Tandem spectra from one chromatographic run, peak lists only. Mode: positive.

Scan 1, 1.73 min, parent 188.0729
# Ion m/z	I
90.0406	34.82
144.0839	27.08
146.0605	100.00
146.9674	40.64
172.1018	32.26
183.1761	36.78

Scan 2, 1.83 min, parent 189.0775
# Ion m/z	I
142.0629	21.30
143.0695	24.04
144.0763	35.52
146.0580	100.00
171.1028	26.77
173.1175	13.65
189.0770	36.06

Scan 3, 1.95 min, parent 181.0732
# Ion m/z	I
142.0583	74.58
154.9929	63.48
163.9389	100.00
177.0114	31.74

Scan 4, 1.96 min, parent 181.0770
# Ion m/z	I
131.9711	14.39
141.9616	38.37
143.9753	43.15
157.9698	33.56
159.9678	100.00
164.0936	45.22
177.9794	41.09

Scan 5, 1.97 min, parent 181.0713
# Ion m/z	I
97.9708	13.83
124.0973	17.61
137.1064	6.50
139.9632	9.64
154.0948	14.47
177.9831	21.80
181.0746	100.00

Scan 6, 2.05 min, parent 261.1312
# Ion m/z	I
107.0706	17.09
243.1212	14.25
247.1253	10.76
261.1340	100.00

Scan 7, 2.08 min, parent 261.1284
# Ion m/z	I
172.0978	100.00
205.0091	88.87
235.0871	82.55
237.9964	73.01

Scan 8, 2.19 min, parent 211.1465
# Ion m/z	I
113.0217	52.29
121.0295	73.49
143.9975	36.35
151.0065	46.97
169.1170	37.11
183.0600	31.05
184.1320	43.95
186.9661	100.00
197.2158	49.24
211.1482	68.16

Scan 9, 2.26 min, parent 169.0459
# Ion m/z	I
126.0692	15.61
141.0554	31.23
151.0076	8.28
151.0692	7.32
151.0932	9.83
169.0493	100.00

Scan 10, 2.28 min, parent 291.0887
# Ion m/z	I
139.0353	100.00
147.0434	42.85
151.0386	58.55
166.0592	39.27
190.0553	30.00
247.0331	34.99
268.0284	44.28
268.9815	46.42
273.0733	58.55
274.1159	22.86

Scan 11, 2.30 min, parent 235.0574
# Ion m/z	I
86.0995	9.19
99.9814	4.60
125.0343	3.95
133.1077	4.87
172.9867	6.25
177.0867	4.69
195.0918	6.98
235.0589	100.00

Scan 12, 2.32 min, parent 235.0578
# Ion m/z	I
139.0755	7.80
192.9321	9.70
193.0667	10.05
207.0541	15.43
212.9594	9.88
218.0913	6.07
235.0597	100.00

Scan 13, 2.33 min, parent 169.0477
# Ion m/z	I
125.0608	16.16
141.0545	20.48
148.0156	9.02
169.0505	100.00

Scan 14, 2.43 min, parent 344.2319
# Ion m/z	I
153.0887	13.89
191.1054	6.04
257.0694	10.57
259.0411	9.67
274.1833	12.08
283.1747	10.57
284.1803	11.18
326.1684	14.81
327.2020	100.00
328.2297	9.67

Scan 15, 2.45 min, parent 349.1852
# Ion m/z	I
126.0596	11.45
169.0511	8.75
185.0752	10.77
203.0599	8.08
293.1049	4.21
311.1038	13.81
330.0874	12.96
330.1985	4.71
349.1871	100.00

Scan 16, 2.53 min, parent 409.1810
# Ion m/z	I
97.1007	11.18
238.9776	13.29
292.1603	9.97
304.9188	10.57
306.9829	22.06
359.2364	16.02
371.1619	14.50
391.1816	8.46
394.1882	10.27
409.1783	100.00

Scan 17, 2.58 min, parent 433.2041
# Ion m/z	I
129.0485	24.76
177.1073	30.96
218.0400	27.61
241.1325	26.20
369.1972	23.80
415.2611	49.51
431.1993	21.90
433.2047	100.00

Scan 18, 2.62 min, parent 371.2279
# Ion m/z	I
89.0512	11.44
91.0718	14.69
133.0874	9.29
172.0546	14.69
177.1005	10.58
221.1312	13.39
239.0849	11.23
239.1458	11.23
368.8900	11.66
371.2319	100.00

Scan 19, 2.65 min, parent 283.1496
# Ion m/z	I
165.0840	10.31
207.1301	11.76
209.1165	15.26
221.1554	11.96
260.0917	14.84
262.1288	15.26
265.1443	15.88
266.1448	10.31
272.1619	8.87
283.1527	100.00

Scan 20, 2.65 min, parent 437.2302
# Ion m/z	I
216.9601	8.64
249.2235	9.23
270.1130	10.24
284.1555	9.64
299.1867	13.45
317.1120	9.23
355.0202	10.04
398.2402	10.04
435.1600	8.84
437.2349	100.00

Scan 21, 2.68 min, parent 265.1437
# Ion m/z	I
82.9455	51.26
109.1033	83.80
158.0703	77.53
163.0629	61.27
177.0120	100.00
179.1112	82.50
195.9646	57.52
205.1182	71.27
242.0947	68.75
249.1085	68.75

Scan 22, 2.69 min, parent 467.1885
# Ion m/z	I
132.0992	12.71
313.0247	5.76
314.0243	6.00
396.9852	14.15
419.1437	8.15
435.1528	11.75
449.1765	5.28
465.6588	11.03
467.1926	100.00

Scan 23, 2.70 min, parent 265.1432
# Ion m/z	I
141.0634	8.36
145.0603	10.18
155.0766	9.92
165.0877	10.18
177.1306	11.49
191.1045	11.22
205.0800	18.02
244.9115	11.49
247.1407	9.40
265.1402	100.00

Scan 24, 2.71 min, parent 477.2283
# Ion m/z	I
91.0535	9.00
221.1336	19.13
229.9827	8.01
268.0889	9.28
375.0765	10.13
448.0958	7.31
459.2778	26.73
460.2917	7.59
461.2879	11.40
477.2287	100.00

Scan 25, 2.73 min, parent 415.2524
# Ion m/z	I
133.0412	13.20
133.0870	49.54
175.0970	11.34
177.1109	27.54
179.1231	16.20
195.0955	12.73
315.2137	15.52
369.1958	12.96
397.2500	12.04
415.2495	100.00

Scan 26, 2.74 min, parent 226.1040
# Ion m/z	I
97.0640	11.58
113.0188	8.13
123.0733	4.68
184.9682	8.13
186.9493	10.16
226.1010	100.00

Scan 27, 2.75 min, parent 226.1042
# Ion m/z	I
111.0803	68.54
114.1302	64.28
141.9602	81.43
153.9938	37.14
165.0859	82.85
180.0221	58.55
187.0017	100.00
204.9637	34.27

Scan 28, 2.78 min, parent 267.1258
# Ion m/z	I
167.0775	13.33
187.0714	22.08
191.0804	13.95
203.0675	14.59
204.0790	11.46
219.0988	13.54
231.1465	15.62
249.1106	100.00
249.1421	14.38
250.1165	13.33

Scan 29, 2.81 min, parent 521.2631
# Ion m/z	I
89.0573	3.90
175.0923	6.48
305.0900	3.71
310.1441	3.65
347.1886	3.65
353.0408	3.65
480.9848	3.52
503.3075	21.68
504.3174	6.67
521.2582	100.00

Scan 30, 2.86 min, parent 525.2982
# Ion m/z	I
185.0783	100.00
200.0624	65.15
204.0932	92.08
204.9676	47.17
237.1043	70.76
282.0768	47.17
301.0606	51.67
352.9470	52.78
383.0327	59.55
434.9943	56.16

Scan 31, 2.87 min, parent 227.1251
# Ion m/z	I
102.9304	6.11
109.1024	21.22
167.0636	18.65
195.0275	7.07
202.9788	11.90
209.1566	52.39
222.0328	10.29
227.1226	100.00

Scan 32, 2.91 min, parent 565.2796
# Ion m/z	I
97.1007	5.22
159.1083	5.91
177.1169	6.85
181.0461	10.97
271.1566	7.39
308.0592	4.75
467.9953	6.15
547.3323	11.60
563.1397	35.18
565.2826	100.00

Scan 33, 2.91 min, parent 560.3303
# Ion m/z	I
173.0836	22.01
181.0493	100.00
243.1300	25.15
259.9506	22.64
283.1877	22.64
375.9889	19.81
543.2988	84.57
544.2979	40.58
547.3308	18.55
560.3226	78.32

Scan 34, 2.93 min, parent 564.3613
# Ion m/z	I
158.9995	17.09
181.0520	14.90
183.0647	15.84
221.1373	27.95
297.0637	22.68
365.0872	37.26
424.9731	17.39
545.2875	16.77
547.3307	100.00
548.3296	28.57

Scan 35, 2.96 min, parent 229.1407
# Ion m/z	I
177.0330	5.22
186.9325	8.12
187.0071	21.15
204.9648	15.36
206.9687	15.94
207.1357	22.90
211.1017	11.60
229.1405	100.00

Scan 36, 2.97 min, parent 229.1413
# Ion m/z	I
131.0834	20.06
137.0609	25.07
155.1018	16.81
170.0800	21.53
201.0390	11.21
204.9620	13.27
229.1397	100.00

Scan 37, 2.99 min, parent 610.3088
# Ion m/z	I
88.0757	10.83
175.1016	8.71
267.1685	7.64
292.0424	12.26
383.0152	7.99
445.1401	7.46
505.1444	10.30
571.2400	8.71
608.3850	9.95
610.3096	100.00

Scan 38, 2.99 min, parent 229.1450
# Ion m/z	I
181.9535	7.69
209.9884	14.36
214.1034	6.92
229.1428	100.00

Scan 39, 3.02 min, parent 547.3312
# Ion m/z	I
89.0575	9.03
133.0858	20.95
175.0966	13.35
177.1137	13.22
178.1107	8.25
311.1323	7.86
354.2278	9.03
371.2268	13.22
487.1206	8.25
547.3380	100.00

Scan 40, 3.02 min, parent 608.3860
# Ion m/z	I
133.0914	12.73
175.0971	9.05
177.1108	18.42
178.1116	7.87
262.1035	7.04
293.1474	7.37
538.1318	9.05
591.3544	31.98
591.3963	15.25
608.3928	100.00

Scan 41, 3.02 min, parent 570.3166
# Ion m/z	I
166.9741	4.85
185.0723	6.81
248.9159	5.78
249.1118	23.02
250.1180	7.18
251.1381	5.78
255.0858	4.85
281.0046	6.43
413.9557	6.06
570.3200	100.00

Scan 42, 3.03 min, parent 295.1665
# Ion m/z	I
97.0603	16.05
101.0644	13.23
139.0513	23.86
167.0798	12.79
177.0924	9.76
179.0560	16.05
248.9315	9.76
261.1282	12.79
283.1669	11.07
295.1678	100.00

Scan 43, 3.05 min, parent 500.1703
# Ion m/z	I
109.0256	15.27
167.0683	15.27
181.0480	100.00
182.0504	25.66
209.1620	17.87
253.0907	18.44
268.1182	17.00
271.0836	18.44
283.1099	15.56
343.1032	30.83

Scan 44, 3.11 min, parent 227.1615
# Ion m/z	I
99.0404	19.97
127.1104	44.53
167.1415	16.78
169.1223	12.90
191.1428	14.84
192.1407	12.55
204.9695	17.31
209.1535	100.00
210.1581	41.53
227.1648	63.62

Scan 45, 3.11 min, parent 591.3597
# Ion m/z	I
89.0588	22.99
133.0834	17.05
177.1074	18.77
221.1358	19.35
353.2211	12.45
359.1311	13.99
371.2239	22.61
399.0250	13.02
401.1193	13.42
591.3524	100.00

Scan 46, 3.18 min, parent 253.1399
# Ion m/z	I
177.1206	100.00
211.1281	56.98
232.0449	79.78
234.7404	20.25
234.9970	73.41
237.0674	65.81
238.1019	40.50
239.9685	68.38

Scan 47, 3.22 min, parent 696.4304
# Ion m/z	I
89.0609	15.27
133.0841	14.53
177.1138	45.80
211.0982	15.03
351.1225	14.78
445.0823	15.76
622.0479	16.02
679.4072	16.02
693.4140	16.02
696.4384	100.00

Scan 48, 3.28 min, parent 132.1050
# Ion m/z	I
86.0943	100.00

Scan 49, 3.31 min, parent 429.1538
# Ion m/z	I
123.0399	10.83
130.1568	11.04
177.0339	11.25
232.0750	14.01
233.0869	12.74
262.1661	11.25
328.8111	16.35
371.0827	11.46
393.0794	15.71
429.1570	100.00

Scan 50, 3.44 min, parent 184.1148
# Ion m/z	I
95.0221	22.06
131.9717	16.02
143.9983	16.92
161.0988	54.39
162.0079	17.22
162.0969	20.24
163.0993	17.52
163.1156	22.35
179.1084	27.78
184.1131	100.00

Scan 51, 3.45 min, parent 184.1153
# Ion m/z	I
77.0084	10.06
80.0194	10.46
95.0108	11.37
113.0260	10.46
143.0896	18.82
159.9682	12.68
161.1022	39.21
162.0998	11.63
179.1117	11.90
184.1150	100.00

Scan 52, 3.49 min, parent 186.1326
# Ion m/z	I
96.0874	12.90
127.0919	10.49
128.1017	15.93
137.0524	10.69
145.1039	27.22
163.1159	100.00
163.9463	10.08
181.1236	30.44
181.9479	20.57
186.1310	59.08

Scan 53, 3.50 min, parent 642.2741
# Ion m/z	I
149.1022	73.39
165.0926	69.73
181.0518	100.00
184.0693	61.47
283.1480	58.69
327.0835	62.40
343.1021	61.47
385.0172	61.47
423.0128	68.80
584.4578	65.14

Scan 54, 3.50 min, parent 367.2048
# Ion m/z	I
181.0442	15.23
211.1411	13.48
238.1107	11.72
251.1268	60.35
295.1339	12.89
309.1701	21.48
349.1963	23.63
365.1508	26.76
365.1951	18.75
367.2096	100.00

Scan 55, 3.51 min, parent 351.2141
# Ion m/z	I
125.0272	13.33
184.0728	12.14
235.1011	11.66
247.1305	11.90
291.1231	8.09
293.1207	11.90
293.1435	15.23
333.2124	8.81
347.1404	11.43
351.2125	100.00

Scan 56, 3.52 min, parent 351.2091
# Ion m/z	I
107.0837	64.39
137.0520	45.20
204.0430	58.89
230.1499	63.03
235.0883	57.53
249.1165	60.30
252.9248	56.16
273.1730	53.43
288.1451	53.43
349.2244	100.00

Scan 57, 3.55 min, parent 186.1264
# Ion m/z	I
127.0904	10.08
135.9399	7.20
145.1034	15.43
163.1141	62.74
164.1110	7.61
181.1254	9.26
182.1294	3.70
186.1289	100.00

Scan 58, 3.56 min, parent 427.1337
# Ion m/z	I
193.0836	16.97
217.1537	19.04
219.1015	17.26
311.1866	17.26
331.2213	16.66
367.2183	17.26
371.0538	18.15
383.2401	19.95
425.2151	33.03
427.1364	100.00

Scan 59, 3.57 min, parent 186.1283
# Ion m/z	I
93.0361	18.53
127.0930	7.33
133.0984	9.91
135.0836	9.63
145.1013	7.47
163.1138	100.00
164.1175	8.33
173.9149	9.91
181.1270	29.03
186.1313	26.88

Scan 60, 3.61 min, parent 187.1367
# Ion m/z	I
79.0217	18.42
109.1029	12.09
122.0707	11.71
145.1044	26.49
145.9276	9.41
163.1151	100.00
164.1138	22.07
174.9644	12.09
181.1243	56.05
181.9506	9.21

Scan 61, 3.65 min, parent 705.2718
# Ion m/z	I
95.0476	4.60
147.0459	3.79
181.0492	100.00
182.0534	15.41
199.0606	22.24
283.1817	4.47
325.0951	14.04
343.1053	49.93
344.1161	3.98
685.0230	3.91

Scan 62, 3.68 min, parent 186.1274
# Ion m/z	I
107.0521	11.36
125.0354	10.80
127.0925	16.66
145.1045	10.80
161.1040	12.88
163.1156	100.00
164.1170	31.81
171.9633	11.55
181.1247	39.97
186.1313	96.58

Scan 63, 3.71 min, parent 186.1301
# Ion m/z	I
95.0173	11.40
101.0979	7.40
116.0640	6.47
135.0793	10.48
163.1151	100.00
164.1181	40.53
181.1234	48.22
182.1220	8.94
183.1290	8.01
186.1323	75.83

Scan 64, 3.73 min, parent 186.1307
# Ion m/z	I
116.0120	8.95
127.0741	7.95
145.1028	30.10
161.1001	10.23
163.1131	100.00
164.1220	9.09
168.1087	9.23
181.1265	22.30
182.1276	7.67
186.1316	74.41

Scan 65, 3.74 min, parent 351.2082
# Ion m/z	I
182.0462	30.99
185.1214	24.40
192.0967	21.59
237.1601	19.72
241.0347	30.50
267.9392	24.88
281.1682	25.35
309.1532	23.00
313.1080	20.18
349.1895	100.00

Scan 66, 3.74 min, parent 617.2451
# Ion m/z	I
201.1090	75.02
279.0901	69.47
285.0199	70.88
309.1789	91.71
311.0185	72.24
401.1638	70.88
415.9704	100.00
433.0776	94.45
475.9933	93.12
477.1183	83.35

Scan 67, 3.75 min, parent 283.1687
# Ion m/z	I
75.0650	10.82
79.0561	12.59
107.0489	83.50
123.0799	13.65
157.1233	12.23
189.1242	41.14
205.1643	12.41
227.0907	12.77
259.1476	9.40
283.1655	100.00

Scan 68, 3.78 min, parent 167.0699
# Ion m/z	I
96.0484	10.68
122.0328	14.56
125.9840	16.02
139.0368	53.66
144.0036	20.39
151.0958	15.05
162.0041	10.44
167.0703	100.00

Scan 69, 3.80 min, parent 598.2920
# Ion m/z	I
89.0556	9.39
133.0851	13.00
184.0734	100.00
265.1494	9.03
283.1060	9.56
291.1046	10.11
441.1502	9.20
546.0535	11.01
568.3898	10.47
598.2942	26.17

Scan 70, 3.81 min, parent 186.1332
# Ion m/z	I
91.0560	8.53
93.0370	7.94
127.0923	9.12
145.1039	21.67
159.0057	5.29
163.1160	63.13
164.1162	10.30
181.1239	42.85
182.1225	7.35
186.1315	100.00

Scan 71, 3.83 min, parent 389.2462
# Ion m/z	I
98.0663	92.98
103.0481	78.89
113.1286	87.37
181.1231	81.70
212.9918	80.29
236.0978	81.70
251.0833	88.77
308.1126	100.00
370.1378	84.50
373.1914	81.70

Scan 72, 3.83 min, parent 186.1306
# Ion m/z	I
91.0532	4.59
95.0118	4.94
99.0638	6.59
117.0719	5.46
145.1094	6.59
163.1137	100.00
164.1171	22.35
181.1252	19.41
182.1270	4.33
186.1308	88.28

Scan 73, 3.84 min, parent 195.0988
# Ion m/z	I
135.0423	6.70
153.9508	6.15
163.0355	3.72
172.1684	8.38
173.0106	9.12
185.0899	7.07
195.1016	100.00

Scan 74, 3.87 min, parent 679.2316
# Ion m/z	I
133.0856	14.33
183.1469	13.45
267.0725	13.45
283.1382	15.78
285.0698	11.11
381.1820	16.96
411.0895	12.28
445.1079	10.82
452.9977	18.13
679.2270	100.00

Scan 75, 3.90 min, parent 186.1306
# Ion m/z	I
99.0647	4.21
125.1303	4.04
127.0924	6.56
145.1054	10.49
163.1153	100.00
164.1250	5.36
175.0338	4.75
181.1237	46.17
182.1256	4.43
186.1330	38.09

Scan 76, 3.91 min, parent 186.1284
# Ion m/z	I
114.0285	4.07
127.0931	3.96
128.0966	6.17
145.1049	9.53
163.1149	100.00
164.1113	7.79
180.9605	4.32
181.0177	3.71
181.1269	35.47
186.1306	77.49

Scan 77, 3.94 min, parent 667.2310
# Ion m/z	I
100.0778	65.41
161.0562	72.83
322.1518	66.67
361.0231	71.63
368.0538	100.00
373.0090	72.83
465.0528	69.12
489.3217	66.67
605.4418	65.41
622.0116	69.12

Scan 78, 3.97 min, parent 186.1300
# Ion m/z	I
75.0239	4.15
127.0906	3.49
143.9969	8.04
145.1039	30.91
163.1156	100.00
164.1170	11.73
167.1463	5.01
169.1207	3.96
181.1254	54.79
186.1302	85.16

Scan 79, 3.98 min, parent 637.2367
# Ion m/z	I
179.1046	62.20
191.0722	63.43
217.0939	59.77
246.8678	60.97
247.0034	69.51
285.1369	58.54
345.1375	60.97
433.2465	64.66
500.2780	59.77
635.2128	100.00

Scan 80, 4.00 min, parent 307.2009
# Ion m/z	I
161.0881	54.21
201.9594	45.79
205.1011	60.75
223.1197	46.72
227.1575	53.28
263.0067	42.05
271.0055	33.66
291.1620	54.21
305.1343	52.35
305.1686	100.00

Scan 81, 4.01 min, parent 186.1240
# Ion m/z	I
76.0257	3.50
99.0602	3.96
114.0933	5.34
120.0466	4.42
128.0910	4.82
145.1052	5.28
163.1151	100.00
164.1167	9.70
181.1274	21.11
182.1264	12.20

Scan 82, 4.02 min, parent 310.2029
# Ion m/z	I
100.0770	100.00
121.0073	43.87
163.1107	55.40
172.0201	40.01
194.0926	43.87
209.1683	40.78
211.0722	69.25
211.1338	51.54
293.2069	53.09
308.2363	56.17

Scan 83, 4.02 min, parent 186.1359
# Ion m/z	I
115.0563	6.21
127.0951	19.68
145.0986	8.85
163.1149	100.00
164.1179	11.63
179.9851	4.23
181.1231	23.12
181.1793	3.43

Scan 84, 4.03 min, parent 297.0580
# Ion m/z	I
107.0501	11.77
161.0658	16.80
169.0578	14.67
193.1590	11.00
239.2463	10.81
255.0962	12.16
257.2458	19.69
279.1851	14.09
295.1845	10.23
297.0556	100.00

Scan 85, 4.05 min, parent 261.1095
# Ion m/z	I
154.0860	3.84
178.9501	9.21
196.9552	15.34
208.8684	17.65
238.0490	13.55
261.1119	100.00

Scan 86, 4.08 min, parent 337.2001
# Ion m/z	I
83.9717	17.00
150.1279	15.99
151.0717	12.44
187.0351	14.47
211.1347	12.94
335.0632	6.35
335.1887	8.63
337.2010	100.00

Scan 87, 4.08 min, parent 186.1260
# Ion m/z	I
121.0690	6.63
127.0937	13.26
128.0972	5.35
145.1031	3.10
161.9229	3.53
163.1149	100.00
163.9675	4.92
164.1135	7.06
164.1736	3.10
181.1276	23.63

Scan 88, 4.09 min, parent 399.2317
# Ion m/z	I
124.0402	22.88
145.1001	20.53
167.1140	15.54
211.1012	17.30
259.8426	15.25
314.9807	16.42
330.9074	16.13
364.2139	15.54
397.1863	28.44
399.2338	100.00

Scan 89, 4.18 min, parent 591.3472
# Ion m/z	I
111.0792	14.04
153.0914	14.61
176.1458	21.48
193.0769	19.78
217.0797	15.76
278.1923	83.11
279.1897	100.00
442.9871	14.33
527.1646	20.63
589.2997	15.76

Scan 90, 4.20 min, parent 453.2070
# Ion m/z	I
177.0151	17.49
187.0971	17.49
265.1068	17.49
268.0343	18.15
283.0809	19.14
306.0863	19.14
327.0999	18.81
336.2108	18.15
451.2725	100.00
453.2063	69.29

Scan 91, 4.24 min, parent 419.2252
# Ion m/z	I
125.0968	55.18
171.0994	40.26
213.1068	100.00
227.1286	96.29
228.1330	34.03
231.1149	27.81
245.1320	63.48
304.9455	30.30
387.1432	27.39
401.2108	92.53

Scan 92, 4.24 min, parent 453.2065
# Ion m/z	I
117.0933	14.28
261.1576	16.02
289.2009	16.50
295.0577	15.27
309.1664	14.78
360.2492	14.78
377.2477	15.03
389.2120	15.03
451.2585	17.98
453.2069	100.00

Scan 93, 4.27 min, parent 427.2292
# Ion m/z	I
109.0648	8.77
199.0555	8.48
217.1437	7.78
235.1486	9.62
291.1873	7.64
301.1328	8.48
360.0375	7.07
373.1817	7.07
383.0578	7.64
427.2317	100.00

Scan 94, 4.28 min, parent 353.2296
# Ion m/z	I
101.0560	100.00
123.0419	93.08
153.0925	84.49
230.1371	98.28
237.1026	84.49
272.1799	79.29
317.2032	77.58
337.1904	96.52
350.1116	84.49
351.1458	89.65

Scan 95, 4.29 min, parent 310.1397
# Ion m/z	I
148.1132	17.69
159.1165	9.14
209.1219	12.52
243.0109	9.34
263.1718	10.74
264.1458	10.74
271.0415	9.34
293.1772	17.49
294.2304	11.93
310.1378	100.00

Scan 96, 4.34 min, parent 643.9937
# Ion m/z	I
89.0638	88.26
109.0690	82.39
167.0767	100.00
227.9175	97.07
401.1629	83.86
415.2466	83.86
417.1577	94.13
453.1482	97.07
553.1628	88.26
566.1976	95.60

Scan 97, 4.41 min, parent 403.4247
# Ion m/z	I
109.0628	5.10
114.0335	8.04
167.1094	8.72
202.2162	100.00
203.2216	12.79
214.1138	6.00
236.9996	4.98
279.2272	5.32
291.9415	4.53
403.4268	55.18

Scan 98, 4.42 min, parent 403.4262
# Ion m/z	I
113.0595	7.49
171.1342	7.03
175.1015	6.34
202.2167	100.00
209.1522	6.45
213.1156	5.87
262.0560	7.49
279.1137	6.45
321.1630	8.41
403.4225	35.03

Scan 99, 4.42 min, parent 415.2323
# Ion m/z	I
97.1008	26.73
109.0995	14.34
125.0936	22.09
167.0690	20.15
181.0439	27.12
227.1208	17.05
267.1723	13.95
342.2158	17.44
398.2227	17.44
415.2285	100.00

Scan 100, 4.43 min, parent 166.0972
# Ion m/z	I
120.0775	13.88
120.9771	17.35
124.0854	29.35
136.0731	11.36
143.9967	13.88
162.0065	27.44
162.0174	28.08
166.0943	100.00

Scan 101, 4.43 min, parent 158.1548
# Ion m/z	I
114.9709	10.92
158.1524	100.00

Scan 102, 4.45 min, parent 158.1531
# Ion m/z	I
102.0912	23.32
158.1505	100.00

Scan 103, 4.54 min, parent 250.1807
# Ion m/z	I
80.9503	71.64
96.0913	100.00
157.1254	76.54
159.1102	32.10
192.0669	37.06
245.9608	64.21

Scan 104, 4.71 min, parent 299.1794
# Ion m/z	I
163.0782	14.62
168.0396	13.95
245.0673	16.61
256.1514	14.95
258.2484	12.29
275.2622	20.94
281.0134	14.95
284.1697	8.64
297.1631	19.60
299.1824	100.00

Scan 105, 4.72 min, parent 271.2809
# Ion m/z	I
113.0606	28.82
211.1343	16.31
237.1810	25.00
240.2283	100.00
241.2375	27.08
254.2524	13.19
256.2688	17.01

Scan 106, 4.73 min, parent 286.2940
# Ion m/z	I
95.0854	8.11
111.0429	6.01
211.1152	3.92
231.0802	5.62
237.0983	4.97
240.2348	100.00
241.2289	18.57
255.0920	6.93
271.2310	4.97
286.2914	29.42

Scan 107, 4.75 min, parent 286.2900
# Ion m/z	I
103.0711	12.19
240.2303	100.00
241.2327	16.32
245.0690	4.13
251.1760	8.26
270.1426	10.69
271.1948	5.44

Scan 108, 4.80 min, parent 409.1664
# Ion m/z	I
145.0978	11.44
150.0590	10.58
155.1123	15.77
253.9381	10.15
255.0388	12.52
295.1423	11.23
323.1401	13.82
377.0063	10.37
392.2495	10.37
409.1653	100.00

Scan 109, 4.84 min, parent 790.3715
# Ion m/z	I
105.0709	25.54
121.0648	8.20
123.0437	6.00
267.1256	24.77
387.1805	100.00
388.1813	44.12
389.1883	6.93
404.2072	46.75
405.2026	12.26
409.1689	30.93

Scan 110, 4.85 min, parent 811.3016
# Ion m/z	I
277.1759	5.70
279.1683	5.15
409.1616	100.00
410.1625	20.07
423.2684	4.70
425.1365	45.92
426.1322	12.93
427.1256	12.21
521.2277	4.70
719.4205	4.88

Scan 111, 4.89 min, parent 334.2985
# Ion m/z	I
143.0728	61.28
165.0845	65.02
177.1632	67.51
179.0176	92.51
235.0855	75.00
280.2281	59.98
292.0715	100.00
314.2670	78.74
317.2097	61.28
331.2138	62.52

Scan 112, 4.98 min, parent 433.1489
# Ion m/z	I
209.1361	7.98
222.0234	8.25
300.0757	8.39
320.1552	9.63
327.0799	16.24
357.1038	11.00
401.0872	8.67
403.1125	22.69
404.1004	17.33
433.1450	100.00

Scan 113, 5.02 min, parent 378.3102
# Ion m/z	I
242.2755	9.66
243.1678	8.42
305.2916	46.04
306.2975	11.63
332.3009	24.01
333.3117	6.68
334.3201	5.44
356.8094	6.19
356.9208	6.43
378.3132	100.00

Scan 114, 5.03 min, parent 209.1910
# Ion m/z	I
116.0025	22.75
121.0968	18.27
122.0811	18.97
149.1321	23.11
150.0649	29.66
168.0786	11.38
191.1753	16.89
192.8392	16.55
209.1891	100.00

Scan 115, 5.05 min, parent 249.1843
# Ion m/z	I
98.1059	33.81
119.0484	25.24
134.9951	24.76
165.0990	38.57
193.0071	31.91
209.1105	6.67
249.1813	100.00

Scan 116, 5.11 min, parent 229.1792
# Ion m/z	I
83.0879	100.00
107.0545	91.43
183.1544	65.52
229.1825	100.00

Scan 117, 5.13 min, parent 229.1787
# Ion m/z	I
145.1250	66.65
184.0185	66.65
187.1267	100.00
195.1340	17.46
223.0214	100.00

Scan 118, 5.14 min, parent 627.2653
# Ion m/z	I
117.0934	41.09
214.1100	23.25
357.0962	26.73
439.1751	35.28
453.1740	35.28
457.1775	25.98
575.3450	25.98
581.3142	24.80
624.0467	37.21
627.2689	100.00

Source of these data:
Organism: Homo sapiens
MS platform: maXis
Study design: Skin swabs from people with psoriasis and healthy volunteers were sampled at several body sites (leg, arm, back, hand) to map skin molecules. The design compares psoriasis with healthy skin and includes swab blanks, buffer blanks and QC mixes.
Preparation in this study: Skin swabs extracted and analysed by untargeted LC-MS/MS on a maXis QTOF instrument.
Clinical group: healthy
Material: skin swab
Project: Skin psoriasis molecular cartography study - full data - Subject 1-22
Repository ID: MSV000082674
